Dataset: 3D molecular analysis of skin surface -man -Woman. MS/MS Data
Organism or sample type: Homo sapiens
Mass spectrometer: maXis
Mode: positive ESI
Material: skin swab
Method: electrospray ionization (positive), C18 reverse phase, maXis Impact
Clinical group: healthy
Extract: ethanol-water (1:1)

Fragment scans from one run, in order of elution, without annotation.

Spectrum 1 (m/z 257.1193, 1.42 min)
1. 155.1088 = 97%
2. 196.0646 = 100%
3. 254.9826 = 87%

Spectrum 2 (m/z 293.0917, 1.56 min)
1. 122.9136 = 23%
2. 131.0072 = 28%
3. 142.1245 = 24%
4. 145.9734 = 29%
5. 147.0405 = 26%
6. 150.9488 = 23%
7. 160.1347 = 100%
8. 165.0559 = 24%
9. 169.0554 = 33%
10. 179.0733 = 27%
11. 233.0869 = 23%
12. 273.2164 = 31%
13. 291.0823 = 41%
14. 291.2296 = 39%

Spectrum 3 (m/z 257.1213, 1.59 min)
1. 97.0705 = 100%
2. 139.1075 = 72%
3. 153.1644 = 93%
4. 182.9986 = 94%
5. 185.0746 = 11%
6. 195.0964 = 56%
7. 196.1792 = 68%
8. 200.1824 = 72%
9. 201.1917 = 63%
10. 218.9287 = 67%
11. 237.0241 = 83%

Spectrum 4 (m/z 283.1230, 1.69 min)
1. 95.0907 = 80%
2. 167.9137 = 86%
3. 191.9791 = 57%
4. 222.9456 = 71%
5. 223.0948 = 100%
6. 224.0941 = 59%
7. 231.1404 = 78%
8. 234.9439 = 67%
9. 234.9957 = 80%
10. 237.0076 = 63%
11. 239.1106 = 94%
12. 240.0747 = 96%
13. 247.2364 = 100%
14. 253.0257 = 65%

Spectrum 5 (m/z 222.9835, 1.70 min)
1. 91.0953 = 24%
2. 111.9886 = 23%
3. 141.9604 = 100%
4. 142.9572 = 36%
5. 150.0527 = 29%
6. 156.9933 = 45%
7. 176.8433 = 37%
8. 176.9386 = 28%
9. 182.9474 = 23%
10. 182.9877 = 64%
11. 193.9999 = 26%
12. 198.0174 = 38%
13. 203.1015 = 28%
14. 210.1035 = 31%

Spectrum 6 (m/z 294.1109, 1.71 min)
1. 123.0459 = 13%
2. 140.0409 = 16%
3. 141.1168 = 11%
4. 156.0870 = 10%
5. 160.1340 = 100%
6. 161.1420 = 10%
7. 162.0679 = 13%
8. 166.0865 = 23%
9. 202.9569 = 15%
10. 210.0170 = 12%
11. 214.1118 = 7%
12. 227.8903 = 13%
13. 232.1277 = 10%
14. 247.9015 = 9%

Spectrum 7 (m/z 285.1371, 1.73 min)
1. 135.1160 = 67%
2. 139.9914 = 86%
3. 163.1464 = 88%
4. 184.9284 = 67%
5. 187.1705 = 100%
6. 194.0000 = 69%
7. 197.0581 = 78%
8. 216.9222 = 72%
9. 217.1069 = 72%
10. 225.1110 = 79%
11. 239.1505 = 64%
12. 244.2398 = 60%
13. 263.9933 = 95%
14. 267.2073 = 97%

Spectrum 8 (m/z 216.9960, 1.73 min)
1. 174.9957 = 47%
2. 178.0468 = 100%
3. 189.1249 = 60%
4. 190.1004 = 56%
5. 193.0031 = 67%
6. 199.9460 = 54%
7. 215.0913 = 77%

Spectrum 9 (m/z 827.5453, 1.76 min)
1. 359.0290 = 40%
2. 367.0217 = 40%
3. 549.7178 = 38%
4. 560.0636 = 36%
5. 602.7680 = 31%
6. 649.0423 = 41%
7. 652.0014 = 55%
8. 703.0935 = 39%
9. 721.7958 = 46%
10. 722.8923 = 41%
11. 736.8654 = 42%
12. 748.3186 = 31%
13. 825.8155 = 32%
14. 825.9616 = 100%

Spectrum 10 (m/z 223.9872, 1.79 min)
1. 157.9949 = 67%
2. 180.8727 = 54%
3. 182.1086 = 100%
4. 187.0807 = 76%
5. 207.0571 = 81%
6. 208.0606 = 50%

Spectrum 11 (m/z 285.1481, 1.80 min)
1. 121.9799 = 76%
2. 191.1776 = 65%
3. 223.0958 = 100%
4. 241.2201 = 73%
5. 246.9062 = 67%
6. 246.9969 = 58%
7. 265.1490 = 67%
8. 266.1480 = 69%
9. 266.2551 = 93%
10. 268.8723 = 58%
11. 270.1464 = 93%
12. 271.0991 = 89%
13. 279.0698 = 65%
14. 283.1437 = 60%

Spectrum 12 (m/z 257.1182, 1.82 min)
1. 153.0588 = 62%
2. 153.1671 = 75%
3. 157.9974 = 100%
4. 163.1440 = 60%
5. 177.1108 = 51%
6. 195.0575 = 57%
7. 201.1748 = 81%
8. 209.0147 = 78%
9. 219.9576 = 21%
10. 255.1034 = 71%
11. 255.1351 = 59%

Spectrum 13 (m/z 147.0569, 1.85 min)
1. 118.9441 = 31%
2. 120.1101 = 51%
3. 121.0345 = 25%
4. 129.1187 = 100%
5. 130.0092 = 33%
6. 134.0012 = 16%
7. 138.1213 = 50%
8. 139.0537 = 35%

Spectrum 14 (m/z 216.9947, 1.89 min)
1. 118.0667 = 24%
2. 125.9927 = 16%
3. 141.0649 = 22%
4. 143.0739 = 20%
5. 144.0833 = 100%
6. 147.0067 = 21%
7. 174.9923 = 19%
8. 177.0022 = 18%
9. 183.0956 = 13%
10. 183.9016 = 27%
11. 199.9517 = 14%
12. 201.0168 = 35%
13. 215.0827 = 32%
14. 215.1848 = 20%

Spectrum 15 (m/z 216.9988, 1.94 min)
1. 111.0807 = 58%
2. 125.9836 = 44%
3. 129.0600 = 52%
4. 144.0835 = 100%
5. 145.0826 = 68%
6. 146.9752 = 62%
7. 154.9602 = 21%
8. 165.0966 = 95%
9. 167.0868 = 71%
10. 174.9929 = 71%
11. 177.9670 = 47%
12. 183.1093 = 85%
13. 189.9467 = 77%
14. 215.1320 = 64%

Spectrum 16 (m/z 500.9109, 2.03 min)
1. 175.1328 = 65%
2. 181.0923 = 100%
3. 274.9662 = 45%
4. 299.1389 = 48%
5. 301.0798 = 59%
6. 303.1275 = 79%
7. 393.0336 = 88%
8. 405.0827 = 56%
9. 411.0443 = 77%
10. 424.0812 = 71%
11. 440.9205 = 35%
12. 441.2925 = 55%
13. 464.8807 = 70%
14. 478.4945 = 88%

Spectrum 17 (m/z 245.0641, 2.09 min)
1. 135.0073 = 33%
2. 203.1469 = 98%
3. 205.0175 = 67%
4. 209.1584 = 67%
5. 211.1374 = 80%
6. 225.8939 = 74%
7. 231.0979 = 80%
8. 238.0592 = 100%
9. 243.2249 = 85%

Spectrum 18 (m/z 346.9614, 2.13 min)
1. 110.0391 = 29%
2. 114.1363 = 27%
3. 125.0584 = 23%
4. 153.0555 = 37%
5. 154.0646 = 23%
6. 155.0346 = 22%
7. 169.0217 = 30%
8. 185.0812 = 100%
9. 186.1064 = 27%
10. 214.1234 = 22%
11. 222.0432 = 25%
12. 240.8492 = 31%
13. 345.1460 = 24%
14. 345.1941 = 22%

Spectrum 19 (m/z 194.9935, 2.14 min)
1. 87.9268 = 11%
2. 92.0207 = 67%
3. 110.9402 = 87%
4. 142.9834 = 73%
5. 151.9896 = 75%
6. 152.0068 = 67%
7. 153.0316 = 58%
8. 168.9182 = 100%
9. 179.0732 = 87%
10. 182.0552 = 62%

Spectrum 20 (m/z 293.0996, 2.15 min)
1. 91.0573 = 42%
2. 100.0795 = 35%
3. 123.0415 = 34%
4. 136.0856 = 45%
5. 160.1331 = 100%
6. 161.1397 = 36%
7. 185.0772 = 39%
8. 232.0610 = 55%
9. 233.0716 = 40%
10. 235.0994 = 38%
11. 245.0366 = 35%
12. 273.2212 = 40%
13. 279.2459 = 45%
14. 290.9690 = 35%

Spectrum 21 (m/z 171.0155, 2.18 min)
1. 110.9779 = 53%
2. 123.9327 = 9%
3. 138.9831 = 86%
4. 139.1051 = 55%
5. 144.0872 = 76%
6. 154.9681 = 86%
7. 169.0534 = 100%

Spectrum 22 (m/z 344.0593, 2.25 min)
1. 129.0669 = 31%
2. 153.0529 = 87%
3. 154.0648 = 40%
4. 157.1205 = 30%
5. 185.0835 = 100%
6. 248.9994 = 34%
7. 251.9600 = 33%
8. 254.0682 = 35%
9. 320.8698 = 35%
10. 323.2125 = 27%
11. 327.2045 = 44%
12. 328.2010 = 26%
13. 341.1979 = 37%
14. 341.2751 = 26%

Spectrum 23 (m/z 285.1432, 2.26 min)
1. 107.0924 = 53%
2. 111.1164 = 42%
3. 167.0663 = 59%
4. 187.1025 = 42%
5. 223.0972 = 98%
6. 225.9897 = 49%
7. 229.2142 = 43%
8. 239.0706 = 48%
9. 243.0191 = 57%
10. 252.0548 = 52%
11. 263.0920 = 46%
12. 273.0093 = 57%
13. 283.1501 = 100%
14. 283.2575 = 59%

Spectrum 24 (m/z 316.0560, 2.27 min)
1. 92.0914 = 56%
2. 102.0923 = 63%
3. 103.1001 = 53%
4. 123.1166 = 47%
5. 134.0587 = 65%
6. 147.1129 = 50%
7. 153.0589 = 50%
8. 197.0816 = 100%
9. 209.0783 = 84%
10. 209.1010 = 60%
11. 216.1317 = 50%
12. 246.9938 = 66%
13. 263.0963 = 83%
14. 299.1422 = 48%

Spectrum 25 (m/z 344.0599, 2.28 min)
1. 125.0623 = 46%
2. 133.0904 = 39%
3. 143.1191 = 41%
4. 154.0575 = 36%
5. 163.0601 = 36%
6. 163.0779 = 45%
7. 177.1218 = 47%
8. 185.0827 = 100%
9. 192.0757 = 42%
10. 205.0803 = 37%
11. 260.0698 = 64%
12. 270.0156 = 59%
13. 283.0399 = 37%
14. 286.8392 = 37%

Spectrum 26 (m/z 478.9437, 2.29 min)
1. 137.0642 = 52%
2. 153.0563 = 100%
3. 163.0626 = 58%
4. 182.0587 = 50%
5. 185.0795 = 56%
6. 209.0794 = 78%
7. 221.0806 = 55%
8. 227.0916 = 60%
9. 281.1021 = 52%
10. 293.1010 = 51%
11. 311.1156 = 47%
12. 387.9762 = 60%
13. 430.6593 = 62%
14. 476.0686 = 56%

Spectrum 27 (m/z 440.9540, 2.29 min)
1. 166.9223 = 79%
2. 186.0668 = 73%
3. 225.0484 = 100%
4. 249.1031 = 73%
5. 289.0679 = 31%
6. 350.9526 = 69%
7. 359.7759 = 10%
8. 370.2119 = 94%
9. 378.2578 = 79%
10. 421.0905 = 92%
11. 423.0366 = 25%
12. 438.2250 = 71%
13. 439.2003 = 52%

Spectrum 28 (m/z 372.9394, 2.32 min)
1. 214.9777 = 78%
2. 247.1221 = 98%
3. 282.9998 = 59%
4. 285.2776 = 59%
5. 324.2331 = 69%
6. 329.1176 = 55%
7. 330.9361 = 82%
8. 333.0355 = 67%
9. 335.0796 = 55%
10. 350.0438 = 57%
11. 355.0807 = 67%
12. 357.2026 = 100%
13. 371.2275 = 80%

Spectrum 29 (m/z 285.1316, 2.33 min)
1. 135.9408 = 53%
2. 149.1377 = 56%
3. 167.1488 = 63%
4. 176.0029 = 46%
5. 180.9852 = 52%
6. 190.8394 = 48%
7. 195.0659 = 56%
8. 245.9317 = 46%
9. 251.1332 = 49%
10. 259.0471 = 62%
11. 266.7848 = 63%
12. 277.0590 = 51%
13. 283.1104 = 51%
14. 283.1480 = 100%

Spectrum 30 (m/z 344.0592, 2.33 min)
1. 104.0561 = 28%
2. 142.0641 = 37%
3. 153.0545 = 51%
4. 185.0806 = 100%
5. 209.1529 = 32%
6. 214.1201 = 25%
7. 267.8357 = 32%
8. 274.1023 = 33%
9. 277.9474 = 34%
10. 287.1832 = 34%
11. 325.1906 = 27%
12. 327.2026 = 28%
13. 329.1898 = 24%
14. 341.1576 = 35%
